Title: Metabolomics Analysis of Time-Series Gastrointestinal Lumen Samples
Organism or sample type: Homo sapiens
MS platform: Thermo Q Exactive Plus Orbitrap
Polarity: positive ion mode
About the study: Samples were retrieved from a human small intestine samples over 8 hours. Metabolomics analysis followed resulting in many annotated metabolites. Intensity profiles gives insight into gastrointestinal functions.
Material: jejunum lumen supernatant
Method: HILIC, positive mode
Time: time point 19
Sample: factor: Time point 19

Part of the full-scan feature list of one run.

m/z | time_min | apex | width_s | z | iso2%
156.080 | 8.72 | 9.5e5 | 3 | - | -
89.076 | 8.72 | 8.9e5 | 3 | - | -
88.070 | 8.72 | 8.2e5 | 3 | - | -
190.064 | 8.72 | 6.9e5 | 3 | - | -
320.160 | 8.72 | 6.5e5 | 2 | - | -
157.064 | 8.72 | 6.4e5 | 3 | - | -
347.173 | 8.72 | 5.5e5 | 3 | 1 | -
369.155 | 8.72 | 4.3e5 | 4 | - | -
74.108 | 8.72 | 2.6e5 | 7 | - | -
324.185 | 8.72 | 2.6e5 | 2 | - | -
342.142 | 8.72 | 2.3e5 | 3 | - | -
364.124 | 8.72 | 1.9e5 | 4 | - | -
391.235 | 8.72 | 1.8e5 | 4 | - | -
303.146 | 8.72 | 1.6e5 | 2 | - | -
195.066 | 8.72 | 1.4e5 | 4 | - | -
196.072 | 8.73 | 1.4e6 | 5 | 1 | -
203.103 | 8.73 | 1.8e5 | 3 | - | -
153.105 | 8.73 | 1.7e5 | 3 | - | -
542.237 | 8.73 | 1.3e5 | 3 | - | -
214.113 | 8.74 | 1.5e5 | 8 | - | -
284.123 | 8.74 | 2.2e5 | 3 | - | -
100.112 | 8.75 | 6.4e5 | 13 | - | -
90.092 | 8.75 | 5.5e5 | 28 | - | -
262.141 | 8.75 | 2.6e5 | 3 | - | -
584.852 | 8.75 | 2.0e5 | 3 | 2 | -
214.037 | 8.76 | 3.5e5 | 8 | - | -
347.194 | 8.76 | 2.6e5 | 3 | - | -
78.042 | 8.76 | 1.5e5 | 11 | - | -
326.116 | 8.77 | 1.4e5 | 4 | - | -
369.176 | 8.78 | 2.9e5 | 3 | - | -
150.014 | 8.78 | 2.2e5 | 4 | - | -
153.033 | 8.78 | 1.4e6 | 2 | - | -
106.050 | 8.78 | 8.0e5 | 2 | - | -
91.058 | 8.78 | 3.4e5 | 3 | - | -
108.063 | 8.78 | 1.9e5 | 3 | - | -
188.036 | 8.78 | 1.7e5 | 3 | - | -
244.130 | 8.78 | 1.6e5 | 2 | - | -
255.146 | 8.79 | 1.8e6 | 3 | 1 | -
116.107 | 8.79 | 1.1e6 | 6 | - | -
63.064 | 8.79 | 7.5e5 | 3 | - | -
131.051 | 8.79 | 7.3e5 | 2 | - | -
374.183 | 8.79 | 2.6e5 | 3 | 1 | -
252.096 | 8.79 | 2.5e5 | 2 | - | -
406.133 | 8.80 | 1.1e6 | 2 | 1 | -
213.085 | 8.80 | 5.8e5 | 2 | - | -
283.077 | 8.80 | 4.0e5 | 4 | - | -
191.103 | 8.81 | 6.8e5 | 3 | - | -
311.133 | 8.81 | 1.9e5 | 2 | - | -
235.067 | 8.81 | 1.6e5 | 2 | - | -
92.037 | 8.81 | 1.5e5 | 6 | - | -
322.188 | 8.81 | 4.2e5 | 2 | - | -
288.204 | 8.81 | 4.2e5 | 3 | - | -
307.188 | 8.81 | 3.5e5 | 3 | 2 | -
77.039 | 8.82 | 1.6e6 | 4 | - | -
518.247 | 8.82 | 2.7e5 | 4 | - | -
136.080 | 8.84 | 8.5e5 | 1 | - | -
388.182 | 8.84 | 2.3e5 | 4 | - | -
115.123 | 8.85 | 1.0e6 | 9 | - | -
133.061 | 8.85 | 4.8e5 | 1 | - | -
112.095 | 8.85 | 2.3e5 | 51 | - | -
72.081 | 8.86 | 1.7e6 | 21 | - | -
180.044 | 8.86 | 6.9e5 | 3 | - | -
177.025 | 8.86 | 2.6e5 | 3 | - | -
88.069 | 8.86 | 1.3e5 | 2 | - | -
214.068 | 8.86 | 1.3e5 | 6 | - | -
133.061 | 8.86 | 7.2e5 | 3 | 1 | -
100.112 | 8.86 | 6.1e5 | 25 | - | -
89.076 | 8.86 | 2.8e5 | 2 | - | -
297.118 | 8.86 | 2.5e5 | 3 | - | -
155.043 | 8.87 | 2.1e6 | 3 | 1 | -
214.030 | 8.87 | 4.8e5 | 4 | - | -
157.056 | 8.87 | 4.8e5 | 3 | - | -
269.162 | 8.87 | 2.7e5 | 5 | - | -
174.036 | 8.87 | 2.0e5 | 3 | - | -
157.064 | 8.87 | 1.5e5 | 2 | - | -
340.199 | 8.87 | 1.4e5 | 2 | - | -
90.074 | 8.87 | 1.3e5 | 3 | - | -
87.063 | 8.88 | 1.7e6 | 3 | - | -
406.133 | 8.88 | 1.6e6 | 3 | 1 | -
152.108 | 8.88 | 1.5e6 | 4 | - | -
260.198 | 8.88 | 1.2e6 | 3 | 1 | -
152.083 | 8.88 | 1.1e6 | 3 | - | -
86.057 | 8.88 | 8.8e5 | 3 | - | -
105.074 | 8.88 | 8.5e5 | 3 | - | -
361.199 | 8.88 | 7.9e5 | 3 | 1 | -
201.087 | 8.88 | 7.8e5 | 3 | - | -
88.070 | 8.88 | 7.8e5 | 2 | - | -
319.141 | 8.88 | 5.5e5 | 4 | - | -
89.076 | 8.88 | 5.3e5 | 2 | - | -
107.087 | 8.88 | 4.4e5 | 3 | - | -
197.056 | 8.88 | 4.3e5 | 5 | - | -
147.077 | 8.88 | 3.3e5 | 4 | - | -
155.051 | 8.88 | 2.7e5 | 3 | - | -
369.111 | 8.88 | 2.4e5 | 4 | - | -
132.063 | 8.88 | 2.1e5 | 2 | - | -
384.151 | 8.88 | 1.9e5 | 3 | - | -
613.368 | 8.88 | 1.8e5 | 6 | - | -
290.136 | 8.88 | 1.7e5 | 2 | - | -
189.036 | 8.88 | 1.6e5 | 2 | - | -
522.294 | 8.88 | 1.6e5 | 3 | - | -
312.117 | 8.88 | 1.5e5 | 3 | - | -
85.051 | 8.88 | 1.4e5 | 2 | - | -
148.061 | 8.89 | 2.1e6 | 3 | 1 | -
240.096 | 8.89 | 2.1e6 | 3 | 1 | -
175.074 | 8.89 | 1.8e6 | 3 | 1 | -
200.104 | 8.89 | 8.6e5 | 2 | - | -
150.073 | 8.89 | 7.8e5 | 3 | - | -
294.182 | 8.89 | 5.5e5 | 3 | - | -
130.050 | 8.89 | 4.8e5 | 3 | - | -
84.045 | 8.89 | 3.4e5 | 3 | - | -
367.098 | 8.89 | 2.9e5 | 4 | - | -
256.070 | 8.89 | 2.7e5 | 3 | - | -
345.116 | 8.89 | 2.5e5 | 3 | - | -
347.129 | 8.89 | 2.3e5 | 3 | - | -
757.314 | 8.89 | 2.1e5 | 3 | 1 | -
398.204 | 8.89 | 2.1e5 | 3 | - | -
325.147 | 8.89 | 1.7e5 | 2 | - | -
172.055 | 8.89 | 1.6e5 | 2 | - | -
134.073 | 8.89 | 1.5e5 | 3 | - | -
159.150 | 8.89 | 1.3e5 | 5 | - | -
135.082 | 8.89 | 1.6e6 | 3 | 1 | -
116.107 | 8.89 | 1.1e6 | 11 | - | -
214.034 | 8.89 | 6.4e5 | 17 | - | -
90.092 | 8.89 | 6.4e5 | 9 | - | -
404.194 | 8.89 | 6.1e5 | 2 | - | -
170.043 | 8.89 | 4.0e5 | 3 | - | -
382.171 | 8.89 | 1.4e5 | 3 | - | -
195.044 | 8.90 | 8.9e5 | 5 | - | -
145.170 | 8.90 | 7.4e5 | 48 | - | -
326.183 | 8.90 | 4.4e5 | 3 | - | -
659.411 | 8.90 | 1.8e5 | 3 | - | -
426.176 | 8.90 | 1.4e5 | 2 | - | -
241.080 | 8.91 | 6.2e5 | 3 | - | -
288.204 | 8.92 | 6.3e5 | 4 | 1 | -
219.098 | 8.92 | 5.1e5 | 3 | - | -
334.162 | 8.92 | 1.9e5 | 3 | - | -
367.122 | 8.92 | 1.8e5 | 2 | - | -
142.004 | 8.93 | 2.0e5 | 34 | - | -
405.198 | 8.93 | 1.8e5 | 4 | - | -
356.144 | 8.93 | 1.5e5 | 2 | - | -
78.042 | 8.93 | 1.4e5 | 4 | - | -
199.069 | 8.93 | 9.0e5 | 3 | - | -
217.026 | 8.93 | 1.6e5 | 3 | - | -
177.087 | 8.94 | 7.6e5 | 3 | - | -
198.086 | 8.94 | 4.5e5 | 2 | - | -
176.104 | 8.94 | 3.3e5 | 4 | - | -
159.077 | 8.94 | 1.6e5 | 3 | - | -
115.123 | 8.96 | 9.5e5 | 5 | 1 | -
229.080 | 8.96 | 1.6e5 | 2 | - | -
188.176 | 8.97 | 8.7e5 | 3 | - | -
433.094 | 8.97 | 2.6e5 | 2 | - | -
98.097 | 8.98 | 2.1e5 | 8 | - | -
213.228 | 8.98 | 1.3e5 | 4 | - | -
493.197 | 8.99 | 7.6e5 | 4 | 1 | -
204.099 | 8.99 | 5.5e5 | 3 | - | -
74.109 | 8.99 | 2.3e5 | 8 | - | -
561.215 | 8.99 | 2.0e5 | 2 | - | -
490.178 | 8.99 | 1.9e5 | 4 | - | -
546.216 | 8.99 | 1.5e5 | 2 | - | -
75.100 | 9.00 | 1.3e6 | 3 | - | -
127.039 | 9.00 | 1.3e6 | 4 | - | -
387.162 | 9.00 | 7.2e5 | 8 | - | -
401.178 | 9.00 | 6.4e5 | 3 | - | -
214.149 | 9.00 | 5.7e5 | 6 | - | -
91.275 | 9.00 | 3.7e5 | 10 | - | -
495.209 | 9.00 | 3.6e5 | 4 | - | -
294.182 | 9.00 | 3.0e5 | 3 | - | -
69.034 | 9.00 | 2.0e5 | 5 | - | -
61.029 | 9.00 | 1.9e5 | 3 | - | -
78.580 | 9.00 | 1.8e5 | 8 | - | -
289.093 | 9.00 | 1.6e5 | 6 | - | -
181.071 | 9.00 | 1.5e5 | 3 | - | -
327.119 | 9.00 | 1.4e5 | 2 | - | -
217.155 | 9.00 | 1.3e5 | 2 | - | -
381.080 | 9.00 | 8.6e5 | 11 | 1 | -
78.578 | 9.00 | 4.4e5 | 9 | - | -
319.162 | 9.00 | 3.5e5 | 2 | - | -
91.276 | 9.00 | 2.3e5 | 10 | - | -
333.193 | 9.00 | 1.9e5 | 2 | - | -
451.186 | 9.00 | 1.5e5 | 4 | - | -
176.803 | 9.00 | 1.4e5 | 9 | - | -
139.123 | 9.02 | 2.1e6 | 8 | - | -
83.061 | 9.02 | 8.2e5 | 33 | - | -
88.112 | 9.02 | 5.9e5 | 14 | - | -
530.209 | 9.03 | 2.9e5 | 4 | 1 | -
738.153 | 9.04 | 2.0e5 | 7 | - | -
135.102 | 9.06 | 6.0e5 | 69 | - | -
95.049 | 9.06 | 5.5e5 | 36 | - | -
214.030 | 9.06 | 5.0e5 | 1 | - | -
372.189 | 9.06 | 4.1e5 | 3 | - | -
81.034 | 9.06 | 2.6e5 | 4 | - | -
70.065 | 9.06 | 2.6e5 | 6 | - | -
180.087 | 9.06 | 2.3e5 | 7 | - | -
74.108 | 9.06 | 2.2e5 | 20 | - | -
61.029 | 9.06 | 2.2e5 | 5 | - | -
394.171 | 9.06 | 1.9e5 | 2 | - | -
741.161 | 9.06 | 1.6e5 | 7 | - | -
713.201 | 9.06 | 1.5e5 | 2 | - | -
307.103 | 9.06 | 1.3e5 | 4 | - | -
127.039 | 9.07 | 1.7e6 | 4 | 1 | -
